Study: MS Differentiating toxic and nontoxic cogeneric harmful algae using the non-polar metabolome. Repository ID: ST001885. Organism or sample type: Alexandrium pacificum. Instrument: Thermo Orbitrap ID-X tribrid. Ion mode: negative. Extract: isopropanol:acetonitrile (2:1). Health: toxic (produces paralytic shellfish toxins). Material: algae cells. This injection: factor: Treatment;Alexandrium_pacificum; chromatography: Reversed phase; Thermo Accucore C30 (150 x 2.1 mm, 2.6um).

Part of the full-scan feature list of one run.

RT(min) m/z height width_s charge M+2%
6.88 917.652 1.1e5 3 - -
6.89 1053.741 1.1e5 8 - -
6.90 905.725 6.1e5 4 1 22
6.90 1071.701 1.3e5 3 1 -
6.90 1132.770 1.3e5 5 1 -
6.91 1106.789 2.3e5 4 1 -
6.91 805.693 2.2e5 4 1 -
6.91 1077.762 2.2e5 4 1 -
6.91 952.738 2.1e5 5 1 -
6.91 1029.730 1.8e5 7 1 -
6.92 1210.858 2.9e5 3 1 37
6.92 172.830 1.2e5 7 - -
6.93 1417.933 1.8e5 4 1 35
6.93 170.833 1.7e5 5 - -
6.93 915.730 1.2e5 3 - -
6.93 168.836 1.2e5 5 - -
6.94 1031.744 2.7e5 3 1 22
6.94 859.751 2.2e5 3 1 -
6.94 1693.423 2.0e5 3 1 59
6.94 959.698 1.5e5 8 1 -
6.94 1691.424 1.4e5 3 1 -
6.94 959.783 1.2e5 3 1 -
6.95 1236.873 5.3e5 3 1 30
6.95 1222.909 3.5e5 3 1 36
6.95 1073.836 2.7e5 3 1 24
6.95 827.677 1.4e5 3 1 -
6.96 885.767 2.1e5 3 1 -
6.97 1159.768 1.5e5 3 1 -
6.97 953.710 1.3e5 5 1 -
6.98 985.714 1.4e5 6 - -
6.98 248.961 2.2e5 5 - -
6.98 940.738 1.5e5 4 1 -
6.98 1003.746 1.2e5 3 1 -
6.98 1262.940 1.2e5 3 1 45
6.99 952.708 1.5e5 4 - -
6.99 956.741 1.2e5 4 1 -
7.01 944.736 4.3e5 4 1 18
7.01 1040.791 4.1e5 3 1 27
7.01 1537.901 3.4e5 3 1 56
7.01 889.714 1.1e5 3 1 -
7.02 1377.857 1.7e5 3 1 43
7.02 993.762 1.2e5 4 1 -
7.03 1094.838 1.3e5 3 - -
7.04 1121.750 4.2e5 3 1 24
7.04 748.403 2.2e5 3 1 -
7.05 1185.783 4.8e5 3 1 34
7.05 945.683 2.5e5 3 1 20
7.05 1147.765 1.3e5 4 1 -
7.06 1379.897 2.2e5 4 1 47
7.06 831.709 1.6e5 3 1 -
7.06 975.751 1.3e5 4 1 -
7.06 1131.776 1.3e5 3 1 -
7.06 924.730 1.2e5 4 1 -
7.07 1028.791 2.2e5 4 1 19
7.07 1105.794 1.2e5 3 - -
7.08 759.760 2.3e5 11 1 -
7.08 1085.752 1.3e5 3 1 -
7.08 1231.841 1.1e5 4 1 -
7.09 1111.768 4.2e5 4 1 31
7.09 954.754 1.3e5 3 1 -
7.09 1840.462 1.3e5 3 1 -
7.10 958.751 2.8e5 4 1 27
7.10 1137.784 1.7e5 3 1 35
7.11 1034.788 7.1e5 4 1 20
7.11 789.771 1.1e5 10 - -
7.12 933.756 6.7e5 4 1 26
7.12 713.574 4.8e5 3 1 -
7.12 926.746 1.4e5 4 1 -
7.12 712.578 1.2e5 3 - -
7.12 1263.830 1.1e5 4 1 -
7.13 609.594 2.8e5 4 1 -
7.14 881.724 1.4e5 4 1 -
7.15 1068.822 5.8e5 4 1 28
7.15 887.783 3.0e5 4 1 17
7.15 1060.804 1.9e5 4 1 29
7.15 944.735 1.3e5 4 1 -
7.15 1162.826 1.2e5 4 1 -
7.16 1060.768 4.3e5 4 1 24
7.16 913.798 2.5e5 4 1 -
7.17 1148.810 1.4e5 8 1 -
7.18 1565.932 2.9e5 3 1 55
7.20 1343.896 1.4e5 3 1 -
7.21 981.741 1.4e5 7 - -
7.23 922.402 4.3e5 4 1 11
7.23 1457.943 1.5e5 4 1 42
7.23 1108.853 1.3e5 4 1 -
7.23 158.975 3.5e5 5 - -
7.23 1041.720 1.1e5 3 - -
7.24 1465.900 1.5e5 3 1 60
7.24 958.751 1.1e5 3 1 -
7.26 248.961 3.7e5 9 - -
7.27 1624.151 1.6e5 4 1 65
7.29 1082.838 1.9e5 8 1 27
7.30 1113.783 3.8e5 3 1 31
7.31 1139.799 1.4e5 4 1 -
7.33 1451.916 1.6e5 4 1 40
7.34 776.434 1.5e5 3 1 -
7.35 1371.056 1.2e5 4 1 41
7.35 1062.820 1.1e5 3 1 -
7.36 878.746 1.3e5 3 1 -
